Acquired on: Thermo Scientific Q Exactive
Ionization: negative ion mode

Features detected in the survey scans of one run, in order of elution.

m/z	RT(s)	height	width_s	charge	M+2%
686.519	1057	1.4e6	16	-	-
739.501	1057	1.2e6	23	1	-
832.984	1057	1.1e6	13	2	-
787.989	1057	9.7e5	8	-	-
914.985	1057	8.1e5	3	1	-
973.028	1057	5.6e5	8	-	-
896.020	1057	4.2e5	2	-	-
800.470	1057	4.0e5	4	-	-
447.967	1057	3.0e5	4	-	-
669.978	1057	2.9e5	2	-	-
636.043	1057	2.8e5	9	-	-
768.522	1057	1.1e6	12	-	-
873.986	1057	9.3e5	14	1	-
764.027	1057	7.0e5	1	-	-
944.508	1057	5.3e5	2	-	-
810.025	1057	4.6e5	5	-	-
956.487	1057	3.6e5	2	-	-
744.014	1057	3.0e5	2	-	-
808.983	1057	3.0e5	4	-	-
469.419	1057	2.2e5	3	-	-
606.971	1057	1.9e5	4	-	-
468.641	1057	1.7e5	4	-	-
735.007	1058	1.5e6	12	-	-
862.004	1058	1.3e6	18	-	-
603.974	1058	5.9e5	3	-	-
817.511	1058	5.7e5	7	-	-
265.017	1058	5.4e5	3	-	-
685.976	1058	5.0e5	4	-	-
717.017	1058	3.8e5	3	-	-
709.979	1058	1.4e6	31	-	-
698.500	1058	1.3e6	22	2	-
756.040	1058	1.1e6	9	-	-
534.494	1058	1.0e6	9	2	-
471.009	1058	9.4e5	43	-	-
932.026	1058	8.2e5	8	2	-
899.013	1058	7.1e5	5	-	-
891.526	1058	5.9e5	7	-	-
592.029	1058	5.0e5	8	-	-
952.994	1058	2.9e5	5	-	-
850.024	1058	1.5e6	17	-	-
838.043	1058	9.6e5	7	2	-
809.523	1058	8.6e5	12	-	-
141.967	1058	5.7e5	3	-	-
687.021	1058	5.2e5	5	-	-
587.476	1058	4.1e5	4	-	-
706.987	1058	3.6e5	3	-	-
928.033	1058	3.2e5	3	-	-
305.230	1058	8.5e5	2	-	-
903.507	1058	7.3e5	5	-	-
799.046	1058	6.5e5	9	-	-
669.479	1058	5.5e5	4	-	-
882.475	1058	4.9e5	1	-	-
920.046	1058	4.3e5	3	-	-
554.490	1058	3.4e5	3	-	-
292.003	1058	2.8e5	4	-	-
141.146	1059	9.7e5	3	-	-
612.002	1059	8.9e5	6	-	-
846.030	1059	4.5e5	9	-	-
624.984	1059	4.5e5	2	-	-
955.988	1059	4.3e5	4	-	-
362.982	1059	3.6e5	2	-	-
695.006	1059	3.5e5	8	-	-
488.984	1059	2.7e5	4	-	-
636.493	1059	1.8e5	5	2	-
751.482	1059	8.3e5	6	-	-
493.492	1059	4.1e5	5	-	-
858.512	1059	3.9e5	3	2	-
551.448	1059	3.9e5	9	-	-
663.001	1059	2.7e5	6	-	-
657.498	1059	1.5e6	23	-	-
776.008	1059	1.2e6	14	-	-
304.820	1059	9.2e5	5	-	-
644.975	1059	6.7e5	8	-	-
829.491	1059	5.6e5	8	-	-
386.735	1059	5.6e5	5	-	-
951.993	1059	4.4e5	3	-	-
636.465	1059	3.7e5	4	-	-
785.015	1059	3.6e5	4	-	-
973.529	1059	3.4e5	2	-	-
468.642	1059	2.8e5	3	-	-
653.004	1060	1.0e6	5	1	-
97.027	1060	3.8e5	1	-	-
824.996	1060	3.2e5	8	-	-
141.955	1060	2.8e5	10	-	-
923.474	1060	2.7e5	4	-	-
501.006	1060	2.6e5	3	-	-
390.000	1060	1.7e5	6	-	-
885.964	1060	5.3e5	2	-	-
106.041	1060	4.4e5	2	-	-
365.965	1060	3.0e5	1	-	-
612.504	1060	3.0e5	3	-	-
870.993	1060	2.8e5	3	-	-
845.984	1060	2.6e5	2	-	-
895.019	1060	1.2e6	19	1	-
714.956	1060	4.2e5	3	-	-
472.037	1060	4.0e5	5	-	-
969.034	1060	3.6e5	3	-	-
805.529	1060	3.3e5	6	-	-
595.492	1060	3.2e5	5	-	-
412.992	1060	2.9e5	2	-	-
198.976	1060	2.6e5	9	-	-
124.002	1060	2.5e5	3	-	-
222.893	1061	1.0e6	5	-	-
797.543	1061	6.0e5	2	-	-
265.017	1061	5.1e5	4	-	-
874.485	1061	4.9e5	4	-	-
841.472	1061	4.6e5	2	-	-
977.021	1061	4.1e5	3	-	-
759.468	1061	4.0e5	3	-	-
183.014	1061	3.2e5	11	-	-
545.972	1061	5.8e5	4	-	-
940.516	1061	3.2e5	2	-	-
424.982	1061	3.1e5	3	-	-
604.475	1061	2.8e5	2	-	-
893.953	1061	2.8e5	2	-	-
747.989	1061	5.6e5	5	-	-
783.995	1061	4.9e5	3	-	-
718.468	1061	4.2e5	5	-	-
837.480	1061	3.1e5	2	-	-
846.532	1061	3.0e5	4	-	-
682.025	1061	3.0e5	2	-	-
666.985	1061	2.7e5	6	-	-
611.962	1061	2.5e5	5	-	-
693.966	1061	1.8e5	2	-	-
468.705	1062	5.7e5	3	-	-
881.971	1062	5.3e5	8	-	-
788.490	1062	4.8e5	4	-	-
226.028	1062	3.1e5	5	-	-
488.006	1062	3.1e5	3	-	-
550.616	1062	2.9e5	4	-	-
653.504	1062	4.6e5	2	-	-
128.005	1062	3.2e5	5	-	-
907.000	1062	3.0e5	2	-	-
756.980	1062	2.8e5	2	-	-
811.948	1062	2.7e5	2	-	-
705.986	1062	1.5e6	14	2	-
694.005	1062	1.3e6	18	-	-
386.784	1062	1.3e6	3	-	-
758.968	1062	1.1e6	3	1	-
635.963	1062	7.9e5	4	-	-
742.993	1062	5.4e5	4	2	-
602.977	1062	4.9e5	3	-	-
714.474	1062	4.1e5	2	-	-
729.946	1062	4.1e5	3	-	-
677.466	1062	3.6e5	2	2	-
800.470	1062	3.6e5	2	-	-
673.473	1062	3.5e5	4	-	-
796.477	1062	2.6e5	4	-	-
223.130	1062	1.3e6	3	-	-
828.990	1062	1.2e6	15	-	-
305.199	1062	1.1e6	3	-	-
631.969	1062	7.3e5	5	-	-
934.953	1062	6.9e5	5	-	-
561.976	1062	6.4e5	2	2	-
387.277	1062	5.9e5	2	-	-
814.018	1062	5.8e5	8	-	-
701.993	1062	4.9e5	2	2	-
660.990	1062	4.7e5	2	-	-
860.938	1062	4.4e5	3	-	-
848.956	1062	3.7e5	2	1	-
803.962	1062	3.7e5	3	-	-
142.076	1062	3.5e5	3	-	-
402.742	1062	3.0e5	3	-	-
681.960	1062	2.1e5	4	-	-
918.981	1063	1.5e6	26	1	-
650.987	1063	6.3e5	5	-	-
712.964	1063	5.9e5	5	-	-
795.975	1063	5.8e5	3	-	-
778.936	1063	5.4e5	4	-	-
755.475	1063	5.3e5	2	2	-
502.976	1063	5.1e5	4	-	-
766.956	1063	5.0e5	2	-	-
602.949	1063	4.9e5	2	-	-
942.941	1063	3.9e5	3	-	-
721.960	1063	3.6e5	2	-	-
876.968	1063	3.2e5	3	-	-
180.932	1063	2.7e5	2	-	-
469.362	1063	2.6e5	3	-	-
139.730	1063	2.2e5	7	-	-
568.985	1063	1.4e6	6	-	-
688.945	1063	1.2e6	5	1	-
770.948	1063	1.2e6	4	1	-
852.952	1063	1.1e6	4	-	-
541.979	1063	9.6e5	4	-	-
713.972	1063	8.3e5	3	-	-
223.147	1063	7.9e5	5	-	-
676.966	1063	7.3e5	3	-	-
544.941	1063	7.1e5	5	-	-
807.956	1063	6.0e5	2	-	-
624.484	1063	5.6e5	6	-	-
630.960	1063	5.3e5	5	-	-
684.951	1063	4.5e5	2	-	-
877.977	1063	4.5e5	3	-	-
756.952	1063	4.1e5	2	-	-
815.944	1063	3.9e5	2	-	-
549.965	1063	3.2e5	3	-	-
845.964	1063	3.0e5	3	-	-
838.954	1063	2.9e5	2	-	-
708.947	1063	2.9e5	4	-	-
504.971	1063	2.8e5	2	-	-
